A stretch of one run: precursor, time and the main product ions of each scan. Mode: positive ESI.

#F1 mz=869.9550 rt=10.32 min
| m/z | rel. int. |
|---|---|
| 250.258 | 234 |
| 535.461 | 130 |
| 535.497 | 108 |
| 537.485 | 347 |
| 549.487 | 88 |
| 552.498 | 110 |
| 553.497 | 110 |
| 561.485 | 303 |
| 563.483 | 133 |
| 563.501 | 263 |
| 570.567 | 156 |
| 572.575 | 999 |
| 572.606 | 89 |
| 575.510 | 254 |
| 589.503 | 91 |
| 599.502 | 160 |
| 603.542 | 92 |
| 811.589 | 191 |
| 811.625 | 151 |
| 811.689 | 160 |
| 852.736 | 109 |
| 852.832 | 164 |

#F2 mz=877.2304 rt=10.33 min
| m/z | rel. int. |
|---|---|
| 313.277 | 75 |
| 339.289 | 63 |
| 549.492 | 56 |
| 573.485 | 289 |
| 575.497 | 609 |
| 576.502 | 415 |
| 577.513 | 999 |
| 578.515 | 793 |
| 579.519 | 568 |
| 580.526 | 219 |
| 581.530 | 140 |
| 597.482 | 72 |
| 599.497 | 408 |
| 600.506 | 118 |
| 601.510 | 598 |
| 602.511 | 575 |
| 603.520 | 565 |
| 604.529 | 153 |
| 605.534 | 111 |
| 621.473 | 56 |
| 855.740 | 85 |
| 859.757 | 539 |

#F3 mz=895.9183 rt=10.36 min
| m/z | rel. int. |
|---|---|
| 263.236 | 58 |
| 550.493 | 129 |
| 561.488 | 837 |
| 561.520 | 93 |
| 563.498 | 999 |
| 565.532 | 75 |
| 573.487 | 151 |
| 575.502 | 749 |
| 575.548 | 85 |
| 577.517 | 334 |
| 578.402 | 76 |
| 578.516 | 152 |
| 579.527 | 152 |
| 587.502 | 851 |
| 589.517 | 399 |
| 601.482 | 58 |
| 601.519 | 890 |
| 603.534 | 300 |
| 698.796 | 83 |
| 830.691 | 91 |
| 837.622 | 68 |
| 878.748 | 163 |

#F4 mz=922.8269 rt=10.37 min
| m/z | rel. int. |
|---|---|
| 311.237 | 69 |
| 313.272 | 42 |
| 575.502 | 164 |
| 577.518 | 999 |
| 601.519 | 178 |
| 603.534 | 58 |
| 623.503 | 310 |
| 625.519 | 81 |
| 649.519 | 346 |
| 905.759 | 228 |

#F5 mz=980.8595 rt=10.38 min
| m/z | rel. int. |
|---|---|
| 100.113 | 69 |
| 577.514 | 6 |
| 604.542 | 5 |
| 786.595 | 101 |
| 786.635 | 24 |
| 945.813 | 10 |
| 963.887 | 20 |
| 980.858 | 999 |

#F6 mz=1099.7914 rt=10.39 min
| m/z | rel. int. |
|---|---|
| 116.967 | 55 |
| 195.036 | 687 |
| 853.717 | 87 |
| 872.772 | 63 |
| 904.736 | 112 |
| 904.760 | 70 |
| 905.739 | 596 |
| 1099.783 | 999 |

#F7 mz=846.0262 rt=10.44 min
| m/z | rel. int. |
|---|---|
| 184.074 | 81 |
| 369.341 | 161 |
| 369.364 | 345 |
| 546.560 | 911 |
| 548.569 | 168 |
| 549.502 | 168 |
| 787.601 | 302 |
| 787.664 | 269 |
| 828.803 | 999 |
| 828.843 | 207 |

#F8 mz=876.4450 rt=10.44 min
| m/z | rel. int. |
|---|---|
| 575.504 | 434 |
| 576.507 | 927 |
| 577.516 | 559 |
| 578.522 | 837 |
| 579.526 | 158 |
| 601.520 | 403 |
| 602.523 | 999 |
| 603.527 | 237 |
| 604.538 | 83 |
| 858.763 | 113 |
| 859.766 | 43 |

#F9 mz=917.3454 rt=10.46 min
| m/z | rel. int. |
|---|---|
| 611.880 | 108 |
| 612.885 | 999 |
| 613.892 | 667 |
| 614.893 | 61 |
| 917.344 | 985 |

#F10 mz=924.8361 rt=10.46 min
| m/z | rel. int. |
|---|---|
| 203.180 | 58 |
| 269.227 | 63 |
| 287.238 | 101 |
| 337.274 | 41 |
| 339.290 | 64 |
| 341.306 | 54 |
| 577.519 | 238 |
| 601.518 | 61 |
| 603.535 | 999 |
| 605.550 | 47 |
| 623.504 | 236 |
| 625.520 | 367 |
| 627.535 | 236 |
| 651.534 | 139 |
| 907.775 | 340 |

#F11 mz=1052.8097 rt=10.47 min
| m/z | rel. int. |
|---|---|
| 116.968 | 41 |
| 195.037 | 999 |
| 196.040 | 102 |

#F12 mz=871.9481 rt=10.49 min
| m/z | rel. int. |
|---|---|
| 250.257 | 84 |
| 313.279 | 47 |
| 537.499 | 139 |
| 572.582 | 999 |
| 574.491 | 223 |
| 574.596 | 256 |
| 575.502 | 224 |
| 576.485 | 48 |
| 578.532 | 96 |
| 600.510 | 49 |
| 600.595 | 131 |
| 854.806 | 234 |
| 854.829 | 234 |

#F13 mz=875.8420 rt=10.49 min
| m/z | rel. int. |
|---|---|
| 263.237 | 71 |
| 574.491 | 47 |
| 575.502 | 727 |
| 576.505 | 925 |
| 577.517 | 684 |
| 578.520 | 845 |
| 601.517 | 744 |
| 602.521 | 999 |
| 603.536 | 122 |
| 604.536 | 281 |
| 840.750 | 68 |
| 858.761 | 421 |
| 872.977 | 72 |

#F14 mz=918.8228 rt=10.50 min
| m/z | rel. int. |
|---|---|
| 612.886 | 76 |
| 613.892 | 999 |
| 614.896 | 121 |
| 918.816 | 108 |

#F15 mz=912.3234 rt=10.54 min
| m/z | rel. int. |
|---|---|
| 589.519 | 12 |
| 591.537 | 79 |
| 607.853 | 165 |
| 608.859 | 219 |
| 609.868 | 202 |
| 610.874 | 134 |
| 611.878 | 80 |
| 612.877 | 33 |
| 612.900 | 19 |
| 613.519 | 24 |
| 613.881 | 16 |
| 614.633 | 11 |
| 625.523 | 17 |
| 894.865 | 41 |
| 895.756 | 13 |
| 912.311 | 999 |

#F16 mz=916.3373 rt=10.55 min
| m/z | rel. int. |
|---|---|
| 610.870 | 41 |
| 611.877 | 465 |
| 612.884 | 408 |
| 613.889 | 153 |
| 916.338 | 999 |

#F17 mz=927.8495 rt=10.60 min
| m/z | rel. int. |
|---|---|
| 315.269 | 58 |
| 339.291 | 91 |
| 577.519 | 316 |
| 578.523 | 498 |
| 600.508 | 46 |
| 601.519 | 47 |
| 602.522 | 91 |
| 603.535 | 379 |
| 604.538 | 713 |
| 605.550 | 236 |
| 606.553 | 465 |
| 625.519 | 141 |
| 626.522 | 308 |
| 627.534 | 453 |
| 628.539 | 930 |
| 629.551 | 117 |
| 630.553 | 239 |
| 653.548 | 216 |
| 654.553 | 538 |
| 892.783 | 86 |
| 910.794 | 999 |
| 924.836 | 45 |

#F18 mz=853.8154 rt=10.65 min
| m/z | rel. int. |
|---|---|
| 551.497 | 116 |
| 552.505 | 345 |
| 553.508 | 564 |
| 554.512 | 373 |
| 577.519 | 95 |
| 578.522 | 490 |
| 579.525 | 999 |
| 580.529 | 829 |

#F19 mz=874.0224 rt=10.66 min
| m/z | rel. int. |
|---|---|
| 252.264 | 57 |
| 552.510 | 152 |
| 573.489 | 98 |
| 573.514 | 42 |
| 574.492 | 275 |
| 574.595 | 478 |
| 575.502 | 524 |
| 576.509 | 999 |
| 576.597 | 237 |
| 577.512 | 191 |
| 578.514 | 213 |
| 594.615 | 84 |
| 599.502 | 281 |
| 600.508 | 694 |
| 600.608 | 146 |
| 601.503 | 64 |
| 601.532 | 146 |
| 602.519 | 284 |
| 838.729 | 48 |
| 856.744 | 539 |
| 856.839 | 581 |

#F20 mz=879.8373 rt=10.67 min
| m/z | rel. int. |
|---|---|
| 577.515 | 194 |
| 578.521 | 613 |
| 579.526 | 999 |
| 580.529 | 764 |
| 581.539 | 65 |
| 582.544 | 42 |
| 603.532 | 60 |
| 604.538 | 301 |
| 605.541 | 622 |
| 606.545 | 535 |
| 862.782 | 55 |

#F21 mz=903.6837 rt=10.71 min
| m/z | rel. int. |
|---|---|
| 578.522 | 43 |
| 601.520 | 305 |
| 602.523 | 531 |
| 603.534 | 721 |
| 604.537 | 999 |
| 605.551 | 267 |
| 606.553 | 472 |
| 630.554 | 81 |
| 886.794 | 166 |

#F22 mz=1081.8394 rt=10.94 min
| m/z | rel. int. |
|---|---|
| 116.969 | 46 |
| 195.036 | 864 |
| 1081.833 | 999 |

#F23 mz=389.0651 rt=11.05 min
| m/z | rel. int. |
|---|---|
| 116.968 | 228 |
| 195.036 | 999 |
| 371.054 | 233 |
| 389.065 | 76 |

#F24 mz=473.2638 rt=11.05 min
| m/z | rel. int. |
|---|---|
| 59.063 | 64 |
| 116.968 | 165 |
| 195.036 | 774 |
| 237.083 | 999 |
| 279.095 | 205 |
| 473.270 | 349 |

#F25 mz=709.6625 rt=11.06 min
| m/z | rel. int. |
|---|---|
| 59.061 | 290 |
| 195.034 | 26 |
| 299.278 | 20 |
| 409.387 | 35 |
| 632.530 | 44 |
| 649.781 | 30 |
| 692.480 | 31 |
| 709.654 | 999 |

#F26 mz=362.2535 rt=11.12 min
| m/z | rel. int. |
|---|---|
| 76.042 | 52 |
| 81.072 | 43 |
| 95.085 | 42 |
| 109.104 | 48 |
| 123.117 | 47 |
| 135.114 | 53 |
| 145.099 | 65 |
| 149.127 | 42 |
| 161.133 | 43 |
| 215.177 | 63 |
| 233.189 | 154 |
| 251.203 | 335 |
| 269.211 | 47 |
| 280.226 | 149 |
| 308.219 | 248 |
| 326.235 | 999 |
| 327.233 | 62 |
| 327.257 | 91 |
| 344.240 | 222 |
| 344.257 | 42 |
| 345.277 | 42 |
| 362.256 | 388 |

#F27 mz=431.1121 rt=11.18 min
| m/z | rel. int. |
|---|---|
| 116.968 | 132 |
| 195.036 | 596 |
| 237.083 | 999 |
| 431.112 | 109 |

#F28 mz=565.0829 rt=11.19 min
| m/z | rel. int. |
|---|---|
| 195.036 | 207 |
| 310.998 | 54 |
| 329.008 | 126 |
| 371.055 | 999 |
| 565.083 | 95 |

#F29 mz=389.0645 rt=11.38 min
| m/z | rel. int. |
|---|---|
| 116.969 | 257 |
| 195.037 | 999 |
| 371.056 | 231 |
| 389.068 | 64 |

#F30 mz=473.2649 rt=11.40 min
| m/z | rel. int. |
|---|---|
| 59.063 | 189 |
| 116.969 | 101 |
| 134.978 | 61 |
| 195.036 | 659 |
| 237.082 | 775 |
| 279.095 | 161 |
| 473.266 | 999 |

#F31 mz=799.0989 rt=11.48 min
| m/z | rel. int. |
|---|---|
| 217.018 | 477 |
| 411.047 | 999 |
| 587.060 | 43 |
| 605.073 | 317 |
| 799.101 | 213 |

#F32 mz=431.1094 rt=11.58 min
| m/z | rel. int. |
|---|---|
| 116.968 | 130 |
| 195.035 | 683 |
| 237.083 | 999 |
| 431.112 | 98 |

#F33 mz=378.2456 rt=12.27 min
| m/z | rel. int. |
|---|---|
| 184.146 | 128 |
| 195.039 | 176 |
| 196.039 | 132 |
| 249.184 | 517 |
| 256.963 | 182 |
| 257.968 | 273 |
| 267.193 | 278 |
| 274.970 | 104 |
| 275.977 | 105 |
| 276.965 | 105 |
| 279.092 | 999 |
| 306.205 | 176 |
| 317.981 | 112 |
| 324.218 | 771 |
| 325.228 | 182 |
| 342.225 | 466 |
| 343.227 | 315 |
| 343.301 | 140 |
| 360.234 | 335 |
| 361.237 | 503 |
| 361.306 | 251 |
| 361.328 | 144 |

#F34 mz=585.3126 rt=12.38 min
| m/z | rel. int. |
|---|---|
| 116.967 | 79 |
| 195.036 | 999 |
| 299.138 | 47 |
| 373.059 | 72 |
| 508.333 | 48 |
| 585.311 | 228 |

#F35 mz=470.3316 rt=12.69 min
| m/z | rel. int. |
|---|---|
| 59.052 | 34 |
| 87.045 | 91 |
| 117.087 | 22 |
| 175.133 | 53 |
| 217.020 | 40 |
| 233.170 | 21 |
| 278.995 | 11 |
| 407.220 | 142 |
| 411.261 | 14 |
| 453.296 | 179 |
| 453.313 | 208 |
| 453.340 | 29 |
| 470.332 | 999 |

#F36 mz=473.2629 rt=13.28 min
| m/z | rel. int. |
|---|---|
| 59.063 | 149 |
| 116.968 | 131 |
| 134.980 | 38 |
| 195.036 | 717 |
| 237.083 | 838 |
| 279.093 | 184 |
| 473.263 | 999 |

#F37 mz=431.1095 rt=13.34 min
| m/z | rel. int. |
|---|---|
| 116.968 | 129 |
| 195.036 | 592 |
| 237.083 | 999 |
| 431.113 | 91 |

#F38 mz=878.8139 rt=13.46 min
| m/z | rel. int. |
|---|---|
| 184.074 | 20 |
| 577.516 | 158 |
| 578.521 | 145 |
| 579.528 | 244 |
| 603.527 | 13 |
| 604.535 | 47 |
| 605.546 | 218 |
| 878.807 | 999 |

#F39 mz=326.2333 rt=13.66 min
| m/z | rel. int. |
|---|---|
| 59.052 | 147 |
| 117.090 | 142 |
| 133.104 | 64 |
| 135.115 | 60 |
| 137.134 | 47 |
| 147.117 | 48 |
| 175.137 | 121 |
| 181.016 | 75 |
| 189.162 | 66 |
| 195.037 | 44 |
| 215.181 | 82 |
| 223.976 | 54 |
| 233.180 | 176 |
| 240.157 | 136 |
| 251.199 | 246 |
| 273.263 | 53 |
| 291.115 | 210 |
| 291.190 | 75 |
| 308.148 | 42 |
| 308.222 | 349 |
| 309.229 | 602 |
| 326.234 | 999 |

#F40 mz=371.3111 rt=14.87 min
| m/z | rel. int. |
|---|---|
| 59.063 | 186 |
| 116.968 | 460 |
| 134.978 | 45 |
| 184.855 | 51 |
| 195.035 | 999 |
| 268.263 | 43 |
| 268.950 | 107 |
| 310.993 | 180 |
| 329.007 | 264 |
| 353.042 | 78 |
| 354.373 | 57 |
| 371.314 | 78 |

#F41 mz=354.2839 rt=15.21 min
| m/z | rel. int. |
|---|---|
| 59.051 | 103 |
| 59.068 | 24 |
| 87.042 | 40 |
| 100.109 | 31 |
| 103.076 | 307 |
| 117.092 | 38 |
| 175.133 | 239 |
| 195.035 | 49 |
| 208.888 | 45 |
| 210.875 | 46 |
| 232.979 | 18 |
| 233.985 | 18 |
| 233.997 | 36 |
| 273.257 | 26 |
| 294.008 | 135 |
| 312.973 | 223 |
| 337.222 | 404 |
| 354.284 | 999 |

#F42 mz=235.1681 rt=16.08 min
| m/z | rel. int. |
|---|---|
| 57.072 | 48 |
| 98.977 | 14 |
| 114.953 | 39 |
| 128.969 | 21 |
| 132.963 | 20 |
| 156.076 | 32 |
| 156.996 | 55 |
| 158.012 | 13 |
| 174.084 | 31 |
| 179.106 | 171 |
| 193.019 | 119 |
| 217.018 | 307 |
| 218.110 | 132 |
| 235.169 | 999 |

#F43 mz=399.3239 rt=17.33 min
| m/z | rel. int. |
|---|---|
| 59.062 | 70 |
| 95.086 | 16 |
| 173.094 | 74 |
| 195.036 | 40 |
| 199.074 | 66 |
| 199.112 | 18 |
| 205.048 | 18 |
| 217.016 | 203 |
| 256.965 | 85 |
| 296.295 | 44 |
| 299.164 | 78 |
| 338.962 | 289 |
| 339.141 | 12 |
| 339.161 | 35 |
| 353.320 | 18 |
| 363.307 | 15 |
| 381.317 | 253 |
| 382.373 | 13 |
| 399.326 | 999 |

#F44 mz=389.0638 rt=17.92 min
| m/z | rel. int. |
|---|---|
| 116.968 | 260 |
| 195.036 | 999 |
| 371.055 | 210 |
| 389.066 | 74 |

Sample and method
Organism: Homo sapiens
Clinical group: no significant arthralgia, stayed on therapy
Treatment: aromatase inhibitor therapy
Material: serum
Time: 3 months
Method: positive mode
Study: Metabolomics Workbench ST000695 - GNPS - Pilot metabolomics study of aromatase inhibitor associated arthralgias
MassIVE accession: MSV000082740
